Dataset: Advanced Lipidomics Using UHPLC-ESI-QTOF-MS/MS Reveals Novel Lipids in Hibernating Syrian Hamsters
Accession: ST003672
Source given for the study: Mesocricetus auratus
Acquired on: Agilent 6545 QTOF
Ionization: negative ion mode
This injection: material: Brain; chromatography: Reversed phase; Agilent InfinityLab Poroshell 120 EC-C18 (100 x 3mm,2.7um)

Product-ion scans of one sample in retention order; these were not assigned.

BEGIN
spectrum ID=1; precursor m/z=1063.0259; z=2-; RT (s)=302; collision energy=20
#Product m/z	Relative
290.0876	0.509
291.0891	0.044
581.1809	0.028
917.4764	0.069
917.9760	0.071
1063.0258	1.000
1544.8627	0.035
1545.8729	0.031
END

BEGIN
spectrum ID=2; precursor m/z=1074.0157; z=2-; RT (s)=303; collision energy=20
#Product m/z	Relative
87.0070	0.010
97.2014	0.013
107.3692	0.007
135.1220	0.010
154.0547	0.012
237.5867	0.008
245.7490	0.008
262.2451	0.009
270.6054	0.010
308.6649	0.010
383.3497	0.009
407.6731	0.009
444.3367	0.009
455.0882	0.008
455.8597	0.008
459.6140	0.014
527.5029	0.013
603.1718	0.008
640.8649	0.015
784.8223	0.008
794.0685	0.015
804.7090	0.012
1018.1241	0.008
1074.0161	1.000
1075.6633	0.012
1399.3005	0.021
1427.8612	0.009
1476.4977	0.008
END

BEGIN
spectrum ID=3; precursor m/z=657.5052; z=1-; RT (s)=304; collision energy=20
#Product m/z	Relative
61.9887	1.000
579.5175	0.042
END

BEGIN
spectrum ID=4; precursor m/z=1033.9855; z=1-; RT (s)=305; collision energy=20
#Product m/z	Relative
68.9953	0.068
112.9852	1.000
1033.9867	0.046
END

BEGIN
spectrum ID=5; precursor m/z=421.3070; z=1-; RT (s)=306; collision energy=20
#Product m/z	Relative
59.0211	0.141
80.9667	0.191
112.0127	0.666
113.9821	0.670
120.8797	0.265
129.9496	0.742
148.1245	0.312
190.8064	0.544
212.1872	0.404
224.9837	0.173
260.9417	0.510
283.2634	0.627
292.2465	1.000
311.2902	0.563
339.2015	0.855
347.2870	0.681
349.2610	0.567
401.2924	0.310
405.9279	0.433
406.8246	0.329
414.2740	0.829
END

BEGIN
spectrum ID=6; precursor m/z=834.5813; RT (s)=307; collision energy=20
#Product m/z	Relative
323.2975	0.047
382.1791	0.040
427.8219	0.056
760.5468	1.000
761.5515	0.082
834.5880	0.185
END

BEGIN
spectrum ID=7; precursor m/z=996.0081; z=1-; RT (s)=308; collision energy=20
#Product m/z	Relative
113.9446	0.060
147.0565	0.086
151.0177	0.371
173.8066	0.081
204.9756	0.060
223.0158	0.176
229.8994	0.100
269.2296	0.117
357.9280	0.227
379.9338	0.280
469.9427	0.878
481.9609	0.120
482.9612	0.064
499.2564	0.070
551.0736	0.104
581.9582	1.000
593.9748	0.233
603.9579	0.487
630.6414	0.059
678.7164	0.082
693.9705	0.263
694.8868	0.061
716.8905	0.122
727.9957	0.111
805.9824	0.388
824.5452	0.086
827.9816	0.068
925.4232	0.071
END

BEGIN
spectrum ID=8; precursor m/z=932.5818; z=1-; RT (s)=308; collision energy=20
#Product m/z	Relative
59.0133	0.124
141.0156	1.000
287.0482	0.044
394.8109	0.071
567.8022	0.059
635.1860	0.042
750.7293	0.072
760.5493	0.078
775.6365	0.040
776.5334	0.041
787.4800	0.118
801.4993	0.045
832.5877	0.063
850.5752	0.077
932.5782	0.075
END

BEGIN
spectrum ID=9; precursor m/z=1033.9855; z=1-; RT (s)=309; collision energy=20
#Product m/z	Relative
68.9959	0.115
112.9850	1.000
1033.9843	0.055
END

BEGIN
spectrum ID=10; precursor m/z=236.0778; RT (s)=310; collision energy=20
#Product m/z	Relative
48.9768	0.583
80.9449	0.085
86.0605	0.102
114.0411	0.125
132.0486	1.000
160.8285	0.106
161.0356	0.071
163.1193	0.128
197.9572	0.131
203.2491	0.145
236.0788	0.150
END

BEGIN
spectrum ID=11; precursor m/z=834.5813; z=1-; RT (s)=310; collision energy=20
#Product m/z	Relative
255.2338	0.041
297.2424	0.113
760.5498	1.000
761.5510	0.116
834.5873	0.255
END

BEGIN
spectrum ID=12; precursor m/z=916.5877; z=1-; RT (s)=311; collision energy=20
#Product m/z	Relative
59.0143	0.266
141.0163	1.000
760.5479	0.045
END

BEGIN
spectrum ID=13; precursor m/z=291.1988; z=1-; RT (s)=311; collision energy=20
#Product m/z	Relative
59.0157	0.113
61.9886	0.022
68.0135	0.031
79.9569	0.246
80.9632	0.036
125.0024	0.090
138.8417	0.037
145.8453	0.112
148.1076	0.067
158.9345	0.132
164.0036	0.027
247.2166	0.055
252.8652	0.065
260.0942	0.022
270.8971	0.024
271.0287	0.053
271.0916	0.052
291.1987	1.000
END

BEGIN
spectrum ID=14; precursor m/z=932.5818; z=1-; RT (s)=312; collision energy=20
#Product m/z	Relative
59.0149	0.094
141.0166	1.000
758.5366	0.042
932.5839	0.091
END

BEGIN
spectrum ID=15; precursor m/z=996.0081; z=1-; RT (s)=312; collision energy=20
#Product m/z	Relative
75.0109	0.162
137.9728	0.084
146.9258	0.112
151.0186	0.140
205.8330	0.105
223.0177	0.143
232.1070	0.082
245.9180	0.152
341.9384	0.087
357.9312	0.217
425.4599	0.251
469.9439	0.580
481.9609	0.347
503.9639	0.138
581.9608	1.000
581.9895	0.272
593.9820	0.337
603.9561	0.392
633.4026	0.109
636.5266	0.094
671.4027	0.097
693.9719	0.144
705.9461	0.083
728.0029	0.109
805.9844	0.295
860.9809	0.098
888.2549	0.126
912.3743	0.107
END

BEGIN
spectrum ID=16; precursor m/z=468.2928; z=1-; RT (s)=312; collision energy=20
#Product m/z	Relative
59.0136	0.234
61.9885	1.000
141.0172	0.192
407.2807	0.079
408.2850	0.582
409.2856	0.061
END

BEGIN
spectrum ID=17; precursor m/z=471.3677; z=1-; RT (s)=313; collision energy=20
#Product m/z	Relative
59.0137	1.000
61.9890	0.941
65.0262	0.102
83.8817	0.076
115.9490	0.042
124.8325	0.055
143.9917	0.152
170.9422	0.048
183.0054	0.204
263.0392	0.064
306.9944	0.061
339.6880	0.048
352.9984	0.133
409.2808	0.116
411.2746	0.047
429.4545	0.093
449.7075	0.087
451.3262	0.787
452.8612	0.081
454.2824	0.162
END

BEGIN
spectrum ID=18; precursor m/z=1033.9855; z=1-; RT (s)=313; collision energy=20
#Product m/z	Relative
112.9854	1.000
END

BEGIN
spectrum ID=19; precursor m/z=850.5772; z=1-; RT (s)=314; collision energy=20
#Product m/z	Relative
141.0139	0.084
157.0868	0.102
195.9382	0.069
255.2309	0.476
281.2084	0.090
295.2277	0.574
298.2475	0.074
309.2392	0.107
379.6778	0.071
392.6795	0.086
419.2542	0.200
508.9926	0.090
566.8970	0.110
603.3912	0.072
646.4034	0.172
686.4807	0.067
705.3443	0.065
705.4644	0.194
758.5307	0.447
759.5317	0.116
772.5413	0.161
776.5426	1.000
777.5477	0.184
777.8349	0.096
790.5661	0.132
792.5127	0.077
832.5938	0.094
850.5793	0.533
END

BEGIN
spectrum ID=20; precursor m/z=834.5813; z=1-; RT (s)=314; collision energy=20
#Product m/z	Relative
255.2329	0.053
297.2411	0.073
760.5495	1.000
761.5485	0.094
834.5828	0.179
END

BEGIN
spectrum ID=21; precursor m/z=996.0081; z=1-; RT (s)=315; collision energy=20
#Product m/z	Relative
93.8635	0.128
141.0137	0.137
177.9735	0.126
223.0197	0.167
245.9125	0.146
255.1914	0.126
279.3396	0.155
298.1574	0.187
357.9295	0.802
383.9827	0.140
438.9328	0.194
440.2078	0.152
469.9446	1.000
581.9559	0.864
582.9567	0.175
593.9772	0.211
603.9556	0.642
644.0989	0.138
693.9711	0.477
695.7419	0.136
710.3704	0.114
727.9950	0.120
805.9891	0.489
806.9878	0.136
826.8118	0.163
827.9913	0.245
839.4600	0.231
922.5385	0.196
END

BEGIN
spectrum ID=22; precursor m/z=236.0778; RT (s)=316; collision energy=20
#Product m/z	Relative
63.9627	0.206
68.0480	0.707
70.9915	0.295
73.9715	1.000
149.9100	0.428
177.0937	0.234
178.0153	0.297
192.1147	0.123
193.1753	0.329
211.0897	0.175
216.8953	0.240
217.9148	0.144
END

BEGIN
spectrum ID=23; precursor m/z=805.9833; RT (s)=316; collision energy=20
#Product m/z	Relative
59.0131	0.102
61.9886	0.049
85.0057	0.070
86.1114	0.031
100.9328	0.026
112.9827	0.110
207.1404	0.050
275.9247	0.033
277.1843	0.050
283.2583	0.039
293.9539	0.052
329.0587	0.031
397.3688	0.022
401.1461	0.021
420.2577	0.024
427.7002	0.039
475.9982	0.061
494.2906	0.041
556.6181	0.030
619.4935	0.042
643.4719	0.033
665.7780	0.038
672.9885	0.031
683.5671	0.031
706.1658	0.043
732.5159	0.161
758.6714	0.052
805.9851	1.000
END

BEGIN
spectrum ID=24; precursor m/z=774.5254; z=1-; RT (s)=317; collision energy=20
#Product m/z	Relative
59.0139	0.090
134.9444	0.243
140.0128	0.177
141.0140	0.354
156.9998	0.087
163.0281	0.189
184.9431	0.099
185.9465	0.198
239.0889	0.098
254.1932	0.121
281.2470	0.586
286.9849	0.274
295.2288	0.614
346.9904	0.102
353.9191	0.129
400.9931	0.143
430.9826	0.199
443.4802	0.170
471.0002	0.112
492.2686	0.175
524.1484	0.093
581.5734	0.100
610.9604	0.092
636.3514	0.105
644.3975	0.142
695.0547	0.157
756.5217	0.313
774.5269	1.000
END

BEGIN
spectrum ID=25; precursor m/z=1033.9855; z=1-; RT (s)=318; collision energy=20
#Product m/z	Relative
68.9958	0.104
112.9856	1.000
END

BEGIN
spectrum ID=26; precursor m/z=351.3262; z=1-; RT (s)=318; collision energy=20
#Product m/z	Relative
146.0062	0.006
351.3258	1.000
END

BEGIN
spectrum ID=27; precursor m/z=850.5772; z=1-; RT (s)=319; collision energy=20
#Product m/z	Relative
144.0996	0.130
158.9715	0.100
180.1122	0.083
181.8795	0.157
266.9477	0.068
295.2287	0.204
296.2146	0.079
299.2381	0.083
336.1564	0.091
409.2353	0.100
410.3362	0.089
462.2995	0.130
472.7358	0.060
515.4728	0.056
556.5193	0.085
610.8481	0.064
664.3079	0.070
705.4726	0.079
746.8887	0.113
758.5331	0.333
759.5326	0.068
763.4354	0.100
768.6675	0.089
768.8603	0.074
773.5405	0.072
776.5416	1.000
784.5296	0.059
850.5801	0.217
END

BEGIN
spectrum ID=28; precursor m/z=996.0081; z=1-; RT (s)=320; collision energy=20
#Product m/z	Relative
61.9892	0.091
85.0922	0.072
109.9700	0.070
223.0177	0.281
255.2299	0.077
308.3844	0.084
357.9280	0.451
379.9273	0.115
384.8408	0.071
385.3864	0.105
388.9898	0.089
397.9853	0.082
469.9453	0.907
481.9558	0.171
527.8692	0.101
562.4867	0.107
581.9565	1.000
589.0761	0.100
603.9557	0.680
671.5284	0.097
693.9733	0.163
705.9806	0.092
721.2886	0.146
727.9865	0.122
728.5295	0.117
765.5492	0.106
805.9833	0.609
898.0994	0.072
END

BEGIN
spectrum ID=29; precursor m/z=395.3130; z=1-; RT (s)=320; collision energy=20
#Product m/z	Relative
59.0129	0.269
65.0016	1.000
111.0038	0.136
124.9790	0.089
147.0020	0.184
148.9929	0.470
188.1111	0.115
189.2400	0.125
210.7722	0.045
211.1464	0.068
248.9858	0.060
283.2642	0.071
310.0524	0.070
313.1624	0.086
377.2368	0.093
END

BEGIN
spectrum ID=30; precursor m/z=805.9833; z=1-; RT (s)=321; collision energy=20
#Product m/z	Relative
68.9943	0.078
85.0079	0.047
111.0806	0.070
112.9823	0.293
114.9967	0.037
125.0024	0.083
194.8354	0.059
247.2038	0.047
255.2301	0.075
264.1938	0.077
267.9761	0.070
278.1920	0.040
502.2749	0.045
537.3813	0.039
547.1890	0.058
568.1135	0.042
687.9905	0.051
688.8111	0.052
702.8918	0.037
718.5090	0.131
730.3223	0.052
731.5102	0.108
732.5240	0.079
759.7820	0.083
785.4257	0.053
785.9712	0.048
790.4395	0.092
805.9822	1.000
END

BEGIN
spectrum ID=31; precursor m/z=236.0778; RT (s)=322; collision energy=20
#Product m/z	Relative
48.9747	0.547
49.0293	0.073
55.9651	0.102
57.9747	0.351
79.9381	0.172
132.0481	1.000
147.9384	0.163
198.8963	0.089
212.1972	0.296
END

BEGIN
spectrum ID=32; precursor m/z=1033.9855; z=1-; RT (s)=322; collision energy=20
#Product m/z	Relative
68.9958	0.084
112.9855	1.000
1033.9857	0.067
END

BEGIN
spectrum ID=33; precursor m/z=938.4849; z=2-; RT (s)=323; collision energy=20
#Product m/z	Relative
44.3235	0.063
57.4308	0.048
72.9786	0.032
77.7754	0.058
152.8533	0.060
196.9807	0.029
210.1218	0.037
274.8059	0.030
277.9148	0.030
282.3048	0.028
317.9649	0.031
332.0969	0.070
375.8017	0.047
479.8573	0.035
503.2929	0.036
512.0073	0.029
536.3347	0.031
623.1929	0.175
628.3118	0.040
774.5183	0.035
778.2646	0.034
793.4585	0.047
794.4695	0.032
814.8251	0.043
881.6819	0.047
894.9995	0.046
938.4835	1.000
1347.3278	0.031
END

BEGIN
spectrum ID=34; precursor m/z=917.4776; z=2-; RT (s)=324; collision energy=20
#Product m/z	Relative
61.9891	0.012
99.0049	0.015
166.0491	0.015
187.7322	0.013
272.9942	0.012
290.0853	0.093
349.3638	0.019
421.7977	0.019
424.9720	0.029
550.6365	0.018
557.3376	0.014
558.3165	0.017
560.6993	0.019
581.1810	0.126
582.1889	0.015
641.8066	0.015
748.0626	0.015
858.0489	0.018
908.4809	0.019
911.6676	0.014
917.4788	1.000
918.9942	0.013
919.2475	0.015
1044.6534	0.018
1253.7561	0.019
1254.7571	0.014
1352.7026	0.015
1544.8615	0.022
END

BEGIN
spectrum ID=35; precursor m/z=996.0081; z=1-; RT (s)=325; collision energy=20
#Product m/z	Relative
75.0083	0.100
90.9998	0.116
112.0675	0.160
112.9822	0.112
127.8546	0.103
131.0372	0.144
171.1015	0.314
245.9134	0.186
277.2945	0.109
339.2795	0.141
357.9326	0.259
379.9341	0.587
469.9450	0.457
514.1089	0.100
557.2057	0.166
575.6011	0.100
581.9211	0.097
581.9552	1.000
593.9805	0.274
603.9601	0.376
689.9976	0.090
693.9705	0.522
711.4298	0.131
789.9733	0.221
805.9827	0.704
824.9642	0.154
847.5843	0.115
905.8650	0.098
END

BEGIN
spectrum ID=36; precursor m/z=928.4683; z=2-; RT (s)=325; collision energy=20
#Product m/z	Relative
65.4081	0.013
114.8925	0.020
125.8429	0.015
130.9339	0.029
149.7617	0.014
166.0514	0.014
290.0884	0.032
301.1477	0.012
312.0688	0.034
331.0790	0.013
390.4651	0.012
418.3535	0.027
420.9593	0.015
434.2148	0.014
442.5072	0.028
565.3134	0.013
594.6888	0.021
603.1617	0.022
604.1721	0.025
654.3506	0.017
698.9169	0.019
898.9553	0.017
928.4707	1.000
929.9742	0.021
1025.6887	0.015
1301.3119	0.018
1532.0498	0.013
1550.5090	0.013
END

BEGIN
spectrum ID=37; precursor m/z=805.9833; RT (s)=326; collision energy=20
#Product m/z	Relative
56.9780	0.068
61.9885	0.104
67.0142	0.062
85.0089	0.068
112.9829	0.129
123.0441	0.106
158.9740	0.090
195.7728	0.050
234.7936	0.076
277.3409	0.048
319.2308	0.078
337.9688	0.055
418.6781	0.073
465.3009	0.042
521.3675	0.060
552.0692	0.077
560.9637	0.065
572.3542	0.101
641.8851	0.055
659.0526	0.054
664.2727	0.091
667.4470	0.058
716.4995	0.045
718.5101	0.119
732.5125	0.165
782.5778	0.138
800.5545	0.097
805.9827	1.000
END

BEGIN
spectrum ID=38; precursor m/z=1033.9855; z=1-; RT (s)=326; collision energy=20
#Product m/z	Relative
68.9952	0.047
112.9853	1.000
1033.9869	0.048
END

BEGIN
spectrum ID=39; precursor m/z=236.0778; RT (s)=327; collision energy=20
#Product m/z	Relative
48.0353	0.088
48.9762	1.000
57.0332	0.319
59.0131	0.367
59.9915	0.173
68.0492	0.409
79.9381	0.199
107.1030	0.138
111.9650	0.226
114.0374	0.175
124.1065	0.095
130.9258	0.389
132.0461	0.786
192.1346	0.417
END

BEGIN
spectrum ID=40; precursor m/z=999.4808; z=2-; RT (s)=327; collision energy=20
#Product m/z	Relative
59.0132	0.091
97.5927	0.053
116.9694	0.101
123.7080	0.074
135.3887	0.058
141.0157	0.822
159.9701	0.054
170.4064	0.064
201.3313	0.059
286.9598	0.066
293.1621	0.073
325.6071	0.077
379.2444	0.071
435.1043	0.063
443.4337	0.057
523.3690	0.057
580.7648	0.099
761.4689	0.054
765.4828	0.063
939.4615	1.000
939.9626	0.783
940.4632	0.219
960.4425	0.100
960.9438	0.070
1100.8563	0.058
1148.9924	0.073
1338.4906	0.057
1383.3313	0.059
END

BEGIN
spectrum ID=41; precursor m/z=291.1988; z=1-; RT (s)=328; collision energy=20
#Product m/z	Relative
57.9213	0.052
79.9571	0.418
92.9996	0.123
175.1016	0.051
177.1307	0.058
251.0233	0.128
287.9174	0.089
291.1974	1.000
END

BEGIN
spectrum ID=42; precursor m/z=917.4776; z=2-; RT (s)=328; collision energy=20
#Product m/z	Relative
61.9874	0.025
68.7953	0.011
141.0137	0.015
166.1109	0.010
228.5643	0.014
290.0863	0.068
291.0898	0.011
361.1014	0.015
410.5338	0.011
415.5055	0.009
442.4124	0.008
448.4335	0.008
493.1632	0.020
571.8056	0.009
581.1828	0.034
757.3322	0.009
832.5815	0.013
843.2093	0.009
911.6371	0.011
917.4799	1.000
918.9857	0.011
1087.0906	0.008
1105.7631	0.010
1253.7690	0.025
1254.7806	0.008
1446.6332	0.013
1459.8142	0.014
1544.8586	0.016
END

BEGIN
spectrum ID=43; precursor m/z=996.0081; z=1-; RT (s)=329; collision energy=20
#Product m/z	Relative
75.0051	0.147
85.0060	0.171
111.0073	0.082
142.9348	0.072
333.1006	0.089
357.9262	0.307
369.9494	0.078
379.9329	0.204
409.2670	0.126
439.7274	0.219
465.9678	0.069
469.9442	0.611
470.9622	0.159
481.9679	0.093
581.9562	1.000
593.9788	0.074
603.9609	0.462
693.9716	0.203
705.9958	0.108
714.4446	0.069
742.2310	0.196
805.9827	0.541
827.9798	0.306
828.0112	0.156
836.7829	0.098
850.3982	0.093
854.4778	0.251
935.9698	0.098
END

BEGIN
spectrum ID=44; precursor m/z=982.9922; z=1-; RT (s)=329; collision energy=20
#Product m/z	Relative
61.9875	1.000
77.0320	0.139
122.9669	0.079
142.8351	0.071
143.9880	0.071
237.0512	0.069
297.0386	0.070
382.8936	0.130
390.4652	0.066
455.1694	0.071
554.3322	0.071
631.4786	0.092
633.1288	0.061
805.9528	0.134
806.9868	0.220
807.9890	0.333
808.9937	0.502
809.9907	0.152
828.8066	0.076
879.7202	0.086
901.2680	0.104
933.4712	0.063
943.4556	0.176
951.9422	0.078
952.3716	0.118
952.4573	0.141
979.2656	0.070
982.9861	0.231
END

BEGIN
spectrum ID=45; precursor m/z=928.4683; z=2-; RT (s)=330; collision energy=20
#Product m/z	Relative
63.4501	0.042
72.1439	0.055
73.9028	0.030
83.2045	0.032
87.0064	0.092
89.2841	0.043
96.9583	0.034
172.9882	0.029
222.1415	0.041
238.3908	0.045
254.4647	0.036
290.0823	0.034
313.0645	0.046
433.0818	0.034
470.1547	0.099
594.6817	0.035
603.1689	0.031
682.9236	0.035
741.9192	0.026
753.2161	0.028
802.1190	0.050
890.1705	0.040
900.1270	0.048
928.4692	1.000
980.3582	0.032
1325.6682	0.055
1376.6573	0.026
1615.4486	0.038
END

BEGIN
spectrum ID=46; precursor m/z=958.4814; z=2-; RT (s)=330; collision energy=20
#Product m/z	Relative
141.0136	0.043
928.4701	1.000
928.9708	0.855
929.4739	0.151
END

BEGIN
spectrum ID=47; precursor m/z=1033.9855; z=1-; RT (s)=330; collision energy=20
#Product m/z	Relative
68.9957	0.094
112.9855	1.000
END

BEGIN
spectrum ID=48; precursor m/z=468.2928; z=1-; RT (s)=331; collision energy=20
#Product m/z	Relative
59.0140	0.241
61.9886	1.000
141.0154	0.110
407.2792	0.083
408.2833	0.589
END

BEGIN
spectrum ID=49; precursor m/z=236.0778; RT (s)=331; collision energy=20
#Product m/z	Relative
48.9758	1.000
57.9739	0.235
63.9632	0.408
71.0149	0.221
79.9381	0.886
79.9660	0.362
132.0493	0.688
133.0938	0.229
172.1346	0.251
173.0706	0.130
179.1086	0.138
196.9853	0.115
END

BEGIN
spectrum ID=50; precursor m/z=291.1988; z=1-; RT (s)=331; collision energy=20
#Product m/z	Relative
65.0012	0.084
79.9572	0.344
99.0326	0.055
103.9113	0.026
139.8524	0.063
153.0926	0.036
158.9352	0.038
205.1126	0.081
208.8644	0.048
208.9397	0.104
243.0167	0.074
253.8553	0.054
271.0325	0.164
291.2000	1.000
END

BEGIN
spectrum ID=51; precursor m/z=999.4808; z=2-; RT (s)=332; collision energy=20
#Product m/z	Relative
50.5455	0.076
59.0138	0.326
67.4958	0.056
78.7373	0.054
118.9694	0.055
141.0168	1.000
141.3606	0.057
143.9935	0.098
155.0293	0.058
179.3252	0.052
211.6460	0.054
438.1180	0.067
453.2778	0.073
476.9088	0.049
525.1833	0.078
591.1453	0.076
626.2236	0.083
753.5155	0.055
833.6409	0.077
889.2016	0.064
928.9684	0.050
939.4639	0.593
939.9641	0.594
940.4659	0.243
969.8256	0.054
1131.0770	0.050
1488.3918	0.066
1625.4904	0.073
END
